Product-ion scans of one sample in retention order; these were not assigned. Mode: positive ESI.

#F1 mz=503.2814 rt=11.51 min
mz: 200.069 253.164 284.272 285.134 301.211 368.901 403.278 457.273 459.280 459.330 501.334 501.375 501.418 503.281
norm. int.: 127 108 120 122 204 129 112 233 112 129 145 169 253 1000

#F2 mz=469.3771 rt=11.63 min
mz: 172.115 173.179 178.969 180.117 231.979 242.286 287.170 311.088 336.803 355.080 466.534 467.216 467.416 467.526
norm. int.: 667 696 648 696 829 600 648 953 610 829 933 1000 743 667

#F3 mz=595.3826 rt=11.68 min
mz: 89.061 130.159 159.082 294.290 304.957 310.312 313.036 371.166 374.301 417.234 469.828 525.420 526.419 595.380
norm. int.: 124 120 129 122 142 198 187 155 122 137 122 126 120 1000

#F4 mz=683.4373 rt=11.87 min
mz: 85.102 89.061 97.103 209.194 215.123 311.293 319.224 389.262 477.029 483.180 511.326 551.329 552.331 683.429
norm. int.: 164 164 180 164 164 167 172 167 164 215 185 175 180 1000

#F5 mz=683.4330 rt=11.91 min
mz: 107.973 117.093 125.097 195.209 233.228 240.226 249.015 255.151 261.175 389.240 552.314 663.437 680.450 683.430
norm. int.: 240 224 211 214 214 243 233 290 211 293 240 297 262 1000

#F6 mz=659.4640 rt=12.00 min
mz: 91.070 155.024 161.120 255.952 349.236 371.164 388.212 415.943 419.258 421.251 538.587 657.444 657.549 659.466
norm. int.: 162 121 98 135 107 109 130 109 107 111 130 155 128 1000

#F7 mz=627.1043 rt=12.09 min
mz: 87.050 117.091 157.100 175.132 186.124 215.147 228.815 233.172 244.170 247.827 271.956 389.244 447.287 625.392
norm. int.: 261 1000 289 230 469 327 242 479 360 204 194 213 204 225

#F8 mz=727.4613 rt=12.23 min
mz: 117.096 175.131 186.121 213.169 233.174 244.177 273.697 291.215 389.243 573.869 685.431 724.490 725.593 727.458
norm. int.: 215 306 221 226 409 432 244 224 215 218 429 253 209 1000

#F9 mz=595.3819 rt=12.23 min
mz: 168.115 243.212 282.275 299.311 301.207 423.327 427.312 467.233 527.286 592.352 593.405 593.505 593.541 595.381
norm. int.: 129 134 145 150 148 129 138 134 129 136 295 229 166 1000

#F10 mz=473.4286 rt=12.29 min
mz: 109.971 116.053 171.134 172.109 173.119 328.219 329.059 402.389 427.262 429.292 470.388 471.329 471.366 473.430
norm. int.: 147 256 142 249 145 162 142 147 140 222 316 1000 333 152

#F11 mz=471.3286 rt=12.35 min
mz: 90.977 107.972 116.051 172.116 217.114 242.948 266.246 285.305 301.208 305.161 331.226 343.207 421.341 471.327
norm. int.: 140 168 227 133 143 166 133 129 133 129 129 126 143 1000

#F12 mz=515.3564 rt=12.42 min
mz: 158.959 197.188 213.015 225.106 283.267 284.308 385.303 459.390 471.134 472.819 512.511 513.418 513.598 515.354
norm. int.: 127 135 133 123 203 164 139 121 153 137 139 374 117 1000

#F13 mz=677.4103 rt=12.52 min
mz: 87.046 179.126 181.197 216.929 233.177 242.091 283.263 323.140 345.184 487.314 551.329 562.016 607.493 677.408
norm. int.: 197 197 182 188 317 178 252 191 188 206 274 240 225 1000

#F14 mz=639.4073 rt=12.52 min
mz: 59.048 175.131 186.127 211.096 213.009 215.150 232.952 295.235 343.237 352.312 466.289 617.411 618.414 639.410
norm. int.: 170 151 158 136 134 151 132 148 129 129 134 132 160 1000

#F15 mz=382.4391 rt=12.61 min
mz: 137.133 157.083 164.986 186.197 217.193 231.813 259.946 282.218 317.170 324.324 328.274 362.981 380.232 382.441
norm. int.: 95 83 83 83 95 87 135 103 120 420 85 93 88 1000

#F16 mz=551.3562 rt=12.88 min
mz: 117.102 157.083 158.119 172.074 210.109 229.106 243.125 296.302 323.154 345.242 414.105 530.330 535.903 551.356
norm. int.: 171 158 173 161 151 176 163 168 163 193 161 171 158 1000

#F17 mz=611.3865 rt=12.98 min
mz: 177.123 234.186 281.047 285.050 287.185 297.285 357.070 376.168 438.100 507.064 607.889 609.339 609.457 611.378
norm. int.: 247 251 294 254 261 237 244 291 247 244 254 1000 251 401

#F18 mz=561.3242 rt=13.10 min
mz: 157.090 205.097 208.060 213.108 237.119 261.217 323.201 326.203 415.198 515.318 559.381 559.453 559.516 561.327
norm. int.: 181 187 203 167 159 156 170 173 201 323 961 176 546 1000

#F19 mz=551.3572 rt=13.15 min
mz: 130.165 180.085 198.021 206.148 211.208 236.965 275.129 281.170 355.197 414.975 473.255 481.270 516.802 551.350
norm. int.: 138 140 136 132 149 138 134 127 151 132 180 189 136 1000

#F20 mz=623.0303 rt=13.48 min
mz: 287.003 312.894 343.236 393.974 405.064 438.815 477.986 481.302 482.760 499.687 539.998 550.678 558.027 623.021
norm. int.: 661 952 651 1000 709 602 923 641 796 670 738 787 641 806

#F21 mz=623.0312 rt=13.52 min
mz: 137.065 146.174 147.038 261.927 269.930 287.947 331.950 344.877 454.176 477.990 522.671 540.006 559.276 623.031
norm. int.: 376 371 451 376 489 408 489 511 505 591 398 645 376 1000

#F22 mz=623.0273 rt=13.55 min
mz: 151.055 250.943 289.791 292.937 369.921 432.765 464.152 487.787 506.795 540.009 541.009 568.533 594.349 623.028
norm. int.: 497 441 455 448 517 483 503 490 441 669 621 490 580 1000

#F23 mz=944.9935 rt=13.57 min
mz: 179.989 198.937 204.891 266.912 285.916 288.936 300.922 304.977 322.953 617.706 718.899 791.442 923.151 944.994
norm. int.: 421 643 500 437 413 540 421 445 445 468 524 643 690 1000

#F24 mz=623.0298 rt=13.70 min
mz: 180.022 274.925 309.958 351.960 355.314 377.700 413.966 415.971 451.794 477.994 540.005 560.889 577.202 623.033
norm. int.: 350 354 330 408 359 340 350 452 350 403 787 398 350 1000

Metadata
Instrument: maXis
Study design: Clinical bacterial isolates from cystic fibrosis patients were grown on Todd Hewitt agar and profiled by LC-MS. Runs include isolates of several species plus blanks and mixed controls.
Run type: blank
Title: CF Strains Todd Hewitt Agar
